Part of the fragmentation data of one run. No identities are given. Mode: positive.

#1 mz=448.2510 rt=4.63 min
strong (>30%): 315.1165 438.3400 312.6742 389.2555 303.1184 431.2874 348.7410 220.1732 248.1456 254.0834 306.1463 360.9683
medium (5-30%): 97.0796 431.2622 321.2130 296.1231 359.6875 419.2692 256.1990 263.1295 261.1906 281.0226 149.0752 256.9082 174.0816 175.0347 261.1332 114.0695 114.0870 323.1054 188.0755 242.1259 265.1053 269.1005 302.1059 307.0937

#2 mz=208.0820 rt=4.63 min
strong (>30%): 84.9596
medium (5-30%): 84.9657 193.0913 165.0734
weak (<5%): 194.0972 192.0806 164.0624 193.0782 91.0539 152.0609 107.0455

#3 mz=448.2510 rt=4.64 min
strong (>30%): 345.2244 264.1384 101.0709 394.1849 277.1070 157.0013 302.1895 91.0556 115.0658 372.1699 140.0737 223.0652 197.1408 420.1610
medium (5-30%): 363.1786 151.0393 332.1400 336.2473 337.0902 291.1053 79.0430 205.0193 313.1067 343.3075 210.1480 240.2002 342.0483 350.2236 377.2206 419.2316 338.2033 366.9774 402.1636 239.9942 248.1826 318.1448

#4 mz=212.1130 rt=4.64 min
strong (>30%): 184.1101 196.1111 197.1182 182.0971 198.1300 120.0827 171.1048
medium (5-30%): 142.0817 108.0837 170.0970 170.1082 88.9560 185.1285 137.1183 124.9023 140.1115 145.0820 91.0607 183.1021 196.1546 182.0806 185.1159 197.1310 99.0189 155.0862 168.0764 189.0710 201.0555 79.0543 167.0589 134.0960 144.0750 155.1249 156.0785 128.0681 151.1070

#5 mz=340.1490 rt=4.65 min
strong (>30%): 213.0824 207.1066 209.0858 117.1331 195.1246 249.1974 323.2478 171.1207 222.9861 241.1006 234.0862 136.9957 139.0746 204.0961 253.0932 258.1486 322.1933 111.0515 147.0133 192.0956 239.1197 299.1150 115.1422 138.0631 156.1048 193.0588 296.2182 196.1315 263.1717 264.1313 277.1518 278.1593 281.1581 293.1355 235.1111 304.2135

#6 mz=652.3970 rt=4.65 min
strong (>30%): 133.0860 89.0603 177.1106
medium (5-30%): 635.3862 221.1366 177.1187 636.3914 87.0457 175.1006 131.0711 265.1691 309.1931
weak (<5%): 134.0909 652.4065 591.3671 353.2179 406.0479 509.1941 381.0803 221.1533 618.3767 503.3076 637.4071 459.2959 90.0598

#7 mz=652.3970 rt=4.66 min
strong (>30%): 133.0862 177.1138 89.0606
medium (5-30%): 635.3788 635.4006 636.3892 221.1404 131.0741 265.1641 309.1911 597.9709 178.1137
weak (<5%): 397.2463 434.1811 219.1191 353.2211 265.1848 435.0749 134.0856 175.0983 263.1562 404.1297 637.1531

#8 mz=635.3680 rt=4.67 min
strong (>30%): 133.0848 89.0612 133.0951
medium (5-30%): 177.1084 89.0668 177.1193 131.0720 87.0431 221.1433 536.9997 541.7191 618.2694 547.3363
weak (<5%): 173.7917 134.0991 520.2240 131.0785 132.0733 623.9771 90.0643 627.7148 257.0980 370.1313 402.1441 117.0564 328.2102 433.1978 485.1741 627.7378 117.0914 222.1383 339.1639 592.3750 577.2018 616.9023 594.2147

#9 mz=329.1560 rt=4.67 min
strong (>30%): 89.0618 133.0915 329.1582
medium (5-30%): 229.1737 137.1353 89.0540 218.0860 123.0640 212.0685 87.0470 215.0990 207.0747 232.9829 204.0348 243.1208 166.1260 206.9839 283.1858 142.0712 157.9875 187.1090 214.0801 257.1514 282.1602 130.0841 189.0565 226.1136 271.0969 312.0932 165.1000 108.0835 229.0390 85.0389 145.0998 229.1558 244.0034

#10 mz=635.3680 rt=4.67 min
strong (>30%): 133.0847 89.0648 89.0584 133.0936
medium (5-30%): 177.1120 131.0731 87.0488 175.1131 592.2744 575.2900 159.1026 309.1975 87.0420 483.1183 494.2441
weak (<5%): 631.0975 538.1904 99.0463 177.1251 341.1266 448.0210 500.2947 429.2383 505.5833 536.2570 219.1157 282.0240 114.0965 224.1178 462.7213 619.2865 176.1055 271.1523 425.2298 619.3666 591.2820

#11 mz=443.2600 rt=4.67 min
strong (>30%): 133.0862 89.0602
medium (5-30%): 143.1091 134.0952 151.1028 355.1580 127.0833 99.0787 121.0865 213.0828 239.1308 84.0838 237.0181 403.0853 281.0947 215.0635 241.0414 186.1007 263.0629 294.1656 379.2178 295.1942 353.1246 281.1574 329.9713 69.0706 121.0968 143.1028 148.0950 184.0632 302.1337 100.0793 206.1182 397.1364 148.0627 181.0716

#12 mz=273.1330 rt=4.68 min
strong (>30%): 258.1368 176.0581
medium (5-30%): 161.0481 191.0830 98.0974 259.1360 87.0636 70.0702 259.1468 137.0210 185.0728 137.9653 133.0509 213.1178 162.0574 192.0243 256.1776 104.0703 260.0633 96.0878 257.1496 192.1449 185.0600 211.9723 256.2016
weak (<5%): 95.0876 99.0063 129.0219 162.0650 173.0847 212.7902 177.0562 204.1014 227.1547 231.1258 56.0538

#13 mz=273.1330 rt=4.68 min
strong (>30%): 258.1383 176.0553
medium (5-30%): 176.0723 138.0016 259.1541 160.0675 105.0757 149.0928 168.1424 259.1387 241.0937 177.0591 214.1351 147.0834 255.2060 174.1064 96.0835 186.1165 255.1599 174.0823 210.1048 240.1267 196.1200 135.1161 140.9540 189.1024 258.1762 165.0612 174.0508 187.0786 96.9380 117.0621 133.9034 139.1168 144.0759 172.0922

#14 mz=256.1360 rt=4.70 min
strong (>30%): 198.1275 238.1588 223.1170 86.1011 147.0421 239.1319 80.0558 100.1142 210.1297 123.0253 220.1056 212.1093 93.9726 212.0504 241.1408 107.0507 210.1207 175.1489 192.0923 215.1467 148.0768 227.1342 194.0954 208.0774 238.9920 196.1048 205.1709
medium (5-30%): 145.0952 213.0451 216.0810 239.1597 79.0536 84.9599 122.9766 154.0103 175.0855

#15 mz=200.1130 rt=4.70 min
strong (>30%): 171.1042 170.0959 184.1143
medium (5-30%): 117.9382 185.1203 157.0976 157.0882 185.1288 143.0809 155.0851 143.0726 116.9302 128.0528 115.0560 113.9648 89.9411 160.0920 172.1096 172.0734 159.1040 159.0770 186.1300 97.9524
weak (<5%): 105.0729 156.0761 55.9367 71.9290 130.0721 78.0331 116.9701 128.0643 142.0699 145.0640 168.0897 56.9640 72.9419

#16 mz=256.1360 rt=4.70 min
strong (>30%): 157.0873 238.1276 227.1265 194.9852 205.0047 93.0725 208.1134 241.1464 210.0789 129.1508 157.1048 184.1250 214.1209 227.0954 153.0963 132.9015 158.1030 211.0524 179.9045 222.1002 148.0786 195.1025 120.0813 200.1480 200.1087 239.1366 81.0669 117.0456 175.0895 181.0435 98.0349 126.0344 141.0702 151.9046 176.0729
medium (5-30%): 77.0378

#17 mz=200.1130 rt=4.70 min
strong (>30%): 170.0974 171.1050 143.0735 156.0847
medium (5-30%): 185.1224 72.9352 185.1133 117.9372 96.9624 172.1119 116.9262 67.0553 144.0857 117.9308 128.0572 159.1497 198.0487 66.0419 92.0616 120.0861 141.0573 72.9440 104.0502 113.9671 120.9512 128.0472 131.0536 157.0894 158.0867 158.0963 172.0709 173.0817 71.9316 116.9707 182.0631 113.9537

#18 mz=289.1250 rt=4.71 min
strong (>30%): 243.1507
medium (5-30%): 148.0758 176.0714 175.0921 160.0632 160.0789 213.1036 175.0825 272.2595 187.0899 244.1510 176.0653 245.0941 148.0873 274.1330 218.0694 228.1231
weak (<5%): 112.1293 245.1047 133.0514 226.1232 186.0724 176.0941 271.1921 146.0703 135.1117 114.1311 69.0678 244.1666 246.0955 88.0867 129.0580 257.1202 216.1448 146.0599 162.0490

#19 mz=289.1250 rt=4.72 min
strong (>30%): 243.1506
medium (5-30%): 175.0874 160.0711 148.0772 176.0744 160.0818 160.0616 228.1284 272.2662 244.1667 146.0591 245.0937 187.0830
weak (<5%): 215.1183 244.1450 272.2511 176.0655 176.1000 227.1197 254.2506 213.1082 173.0788 226.1202 146.0695 271.2408 272.2748 161.0510 172.0650 229.1868 142.0686 188.1105 274.1363 186.0909 149.0786 241.1468 161.0793

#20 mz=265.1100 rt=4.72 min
strong (>30%): 149.0216
medium (5-30%): 121.0324 150.0264 93.0359 178.9834 143.0510 183.0605 202.1503 133.1061 146.1084 166.1294 159.1208 136.9913 223.9771 65.0101
weak (<5%): 85.0295 105.0652 148.1208 119.0873 122.0454 219.1160 220.2016 147.0467 153.0166 153.0748 159.0994 192.1272 207.0716 135.1160 83.0884 148.1050 135.0383 135.0747 210.1108 238.1556 248.1484

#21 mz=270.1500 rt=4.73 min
strong (>30%): 213.1570 224.1063 212.1513 114.0874 213.1464 125.1042 198.1306 114.1003 171.1105
medium (5-30%): 224.1262 133.1001 253.1824 109.0899 240.1411 99.0827 105.0253 113.1188 247.7914 198.1173 183.1233 242.2025 252.1561 252.1853 97.0808 135.0362 137.0497 157.1043 175.0861 214.1485 255.1483 107.0861 113.9663 224.1442 235.1293 113.9770 115.0985

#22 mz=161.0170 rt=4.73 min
strong (>30%): 104.0494 132.0437 104.0565
medium (5-30%): 105.0544 131.0421 131.0334 77.0384 159.0316 131.0542 143.0372 78.0372
weak (<5%): 92.0137 133.0892 78.0475 103.0536 105.0337 145.0718 133.0501 103.0419 117.0504 147.0685 106.0592 117.0681 119.0867 129.0807 144.0791 89.0395 91.0508 92.0583 115.0498 115.0571 144.0382

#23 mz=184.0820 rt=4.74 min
strong (>30%): 169.0906 168.0814 182.0993
medium (5-30%): 168.0897 128.0672 129.0666 128.0599 157.0918 84.9576 127.0530 141.0733 156.0782 142.0779 130.0673 142.0607 170.1052
weak (<5%): 158.0998 84.9622 141.0920 155.0636 158.0798 167.0737 109.1030 167.0586 142.9151 145.0869 157.1067 170.0952 140.0491 144.0806 157.0343 143.0757 123.1212 114.0360 102.0460 94.0045

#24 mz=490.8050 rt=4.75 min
strong (>30%): 114.0972 220.1856 212.1779 409.4333 248.1451 323.1357 371.1188 174.0560 245.1037 395.2172 102.0562 388.1395 141.0728 332.1772 230.9950 375.2088 368.9728 388.2106 265.1027 307.2344 339.2855 321.1115 444.0583 433.7664 141.0048 253.0380 86.0946 306.2110 339.1275 308.1192 355.1656 415.0878
medium (5-30%): 254.1972 329.0873 484.6806

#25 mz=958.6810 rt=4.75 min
strong (>30%): 958.6711
weak (<5%): 819.6720 938.3137 842.6138 448.1190 422.2337 656.1448 858.6353 791.0614 738.2327 855.0095 878.2039 772.9403 879.5186 912.6762 865.8875 881.3403 455.2575 902.2040 930.6173 647.8995 818.9078 904.1826 170.0877 637.2589 712.2917 781.1194 863.8915 911.7556 923.0218 955.2781

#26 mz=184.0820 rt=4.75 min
strong (>30%): 168.0826 169.0890 182.0977
medium (5-30%): 141.0698 154.0740 128.0563 84.9624 167.0735 144.0772 170.0954 128.0647 98.9678 115.0635 142.0790 129.0639 156.0777 115.0553 84.9569 155.0653 127.0520 102.9607 144.0934 158.1039 139.0607 98.9619 156.0868 127.9700 153.0641 157.0890
weak (<5%): 143.0442 153.0579 167.9416 98.9714 153.0776 154.0609 156.0967

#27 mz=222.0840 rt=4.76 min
strong (>30%): 121.0289 149.0243
medium (5-30%): 181.0506 149.0365 165.0816 122.9109 165.0675 112.0028 84.9591 121.0529 208.1128 167.0515 206.1077 145.1037 121.0829 152.0602 95.9772 122.9498 140.0423 162.1146 106.0476 147.0859 206.0890 107.0577 124.0571 148.0373 97.9681 109.9819 150.0234 163.0579 205.1404 207.1085 107.0860 135.1009 140.9560 163.0692

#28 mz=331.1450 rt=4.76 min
strong (>30%): 273.1855 141.1077 83.0545 213.0589 139.0140 158.0071 291.1529 273.1575 229.0513 274.1771 165.1416 255.1632 199.0984 249.0674 250.1845 277.1361 231.9188 121.0262 125.0567 244.0442 115.0956 251.1795 313.1626 233.1633 265.0274 156.0636 191.1411 226.1783 316.0271 225.1495 237.0170 196.0860 259.1550 268.1711 138.0205 181.0955

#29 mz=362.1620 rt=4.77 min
strong (>30%): 195.0334 280.1643 345.2722 257.1126 232.1883 345.1834 281.1987 233.0831 117.9901 251.9947 214.1263 100.1135 197.1181 173.1259 271.1315 144.0429 311.0215 81.0323 264.1682 318.0727 177.0979 205.8482 243.0903 319.1700 211.1362 256.1727 83.0806 110.0406 175.1226 203.1161 206.0484 239.9862 270.1190 344.1734 72.0792 192.0370

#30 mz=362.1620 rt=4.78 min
strong (>30%): 121.1089 220.1419 305.1354 153.0697 189.0873 345.1969 112.1144 280.1938 176.1419 112.1229 345.1616 129.0399 281.1908 219.1312 94.0700 168.0860 131.0937 322.1635
medium (5-30%): 246.1740 281.1348 275.1118 305.1485 83.0820 137.0596 162.0925 354.1145 126.0982 219.1432 220.1333 112.0355 214.0722 282.1900 352.6640 209.0821 244.1296 263.0374

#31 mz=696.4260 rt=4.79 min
strong (>30%): 133.0864 679.4091 177.1097 177.1192 89.0613
medium (5-30%): 680.4113 221.1417 309.1937 680.4432 415.2554 632.0903 636.3787 131.0697 178.1195 219.1185 371.2357 415.2431
weak (<5%): 455.2006 113.0670 439.2485 89.0545 224.1619 353.2136 442.2591 629.7647 219.1268 397.2399 90.0613 265.1586 459.2878 398.2468 175.0982 353.2302 633.1873 260.7868 523.2604

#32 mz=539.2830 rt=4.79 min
strong (>30%): 322.2483 341.2466 411.0327 410.2957 427.1620 408.1484 413.3452 277.1108 374.1750 213.2053 340.2634 287.0716 164.0435 391.1617 413.3708 487.7318 203.1016 114.0877 475.0760 504.2073
medium (5-30%): 306.1307 377.1534 522.3596 132.0641 241.1646 389.1876 481.2189 522.2684 223.0729 227.1714 305.2256 358.2746 523.3704 212.0369 232.0769 313.0844

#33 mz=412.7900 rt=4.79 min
strong (>30%): 114.0926 251.1291 349.1968 114.0991 197.1832 155.1330 227.1877 279.2501 196.1694 220.1825 112.1183 268.7185
medium (5-30%): 217.0946 96.0860 112.1095 211.1647 268.2138 275.1143 126.1026 350.2080 182.1623 332.0318 198.1875 146.1195 107.0777 187.0844 359.2258 377.2296 396.2431 213.2099 119.0890 126.9049 288.1057 107.0916 276.1241 395.1048

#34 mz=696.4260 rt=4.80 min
strong (>30%): 133.0860 679.4156 177.1132 89.0595
medium (5-30%): 221.1422 680.4128 134.0899 87.0437 680.4315 309.1930 636.3984
weak (<5%): 175.0919 696.4208 131.0728 134.0975 592.3743 265.1606 131.0658 415.2482 638.7025 295.1513 178.1234 175.1000 265.1753 275.1458 353.2108 635.3870 309.2090 420.3726 485.2967

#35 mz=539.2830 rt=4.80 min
strong (>30%): 361.1252 523.3842 266.2161 222.1327 410.3115 396.3197 484.6901
medium (5-30%): 114.0901 283.2424 140.0703 295.1260 354.7014 359.1649 99.1005 184.0954 358.2736 521.2772 426.2336 413.3548 227.1842 300.2657 354.1799 483.3401 493.2690 86.0977 232.0893 418.8491 463.1085 246.1167 437.1980 72.0835 133.0786 240.1658 251.1446 322.2588 346.1794

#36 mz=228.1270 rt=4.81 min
strong (>30%): 182.1548 100.0794 100.0727 111.0425
medium (5-30%): 111.0491 83.0868 128.0704 128.0789 110.0615 101.0764 82.0650 183.1515 55.0578 86.0648 83.0495 83.0558 195.1044 129.0684
weak (<5%): 172.0342 100.9316 114.0944 57.0696 213.1182 140.0579 158.0726 186.1345 208.1244 100.1207 210.0989 212.1072 213.0523 125.0640 141.9635 142.0809 146.0864 110.0569

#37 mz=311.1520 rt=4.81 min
strong (>30%): 130.0524 293.1765 138.1154 193.0813 293.2323 185.0866 114.0567 211.0639 155.0923 182.0954 195.0983 187.0993 219.1458 181.0737 149.0622 254.2131 263.0778 184.0861 276.2105 249.1848 112.0389 161.1381 184.1395 192.0376 305.8419 151.0382 229.1573 159.1153 237.1310 99.0789 245.1058 155.0224 211.0983 244.1121 138.0325 86.0567

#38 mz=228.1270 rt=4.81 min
strong (>30%): 100.0759 182.1550 111.0443
medium (5-30%): 83.0505 82.0642 128.0690 183.1573 110.0635 211.0577 93.0255
weak (<5%): 112.0449 83.0830 110.0559 83.0898 183.1703 82.0708 213.1174 155.0914 168.0737 112.0502 101.0810 96.9655 57.0735 100.9400 55.0544 117.0653

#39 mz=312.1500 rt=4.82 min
strong (>30%): 244.0765 142.1287 207.0878 131.0519 294.2478 98.0675 156.8903 154.0492 181.0969 137.9953 154.0143 265.1082 268.0575 213.0868 238.1593 297.0975 312.1534 111.9991 192.0252 243.0434 249.0914 280.0761 113.0198 271.1193 96.0842 147.0566 205.1719 209.0467 97.9823 101.1154 124.0796 218.0688 223.0545 227.0376 177.0534 226.0737

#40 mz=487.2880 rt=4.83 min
strong (>30%): 133.0894 89.0608
medium (5-30%): 177.1145 195.1200 223.1248 239.1446 87.0464 143.1093 175.1030 451.2529 134.0855 380.1189 178.1168 302.1093 320.0664 117.0698 406.0297
weak (<5%): 112.0950 302.1323 187.1401 269.1473 295.1060 81.0731 289.0863 422.3445 301.1941 384.6893 113.0901 118.0839 229.1249 266.1849 393.6800 140.0644 178.1293 272.1501 425.2636

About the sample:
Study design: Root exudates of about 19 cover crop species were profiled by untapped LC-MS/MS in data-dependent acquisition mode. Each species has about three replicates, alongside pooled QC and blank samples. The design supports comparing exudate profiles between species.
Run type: blank
Data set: CoverCrop RootExudates LCMS/MS DDA
Keywords: cover crops
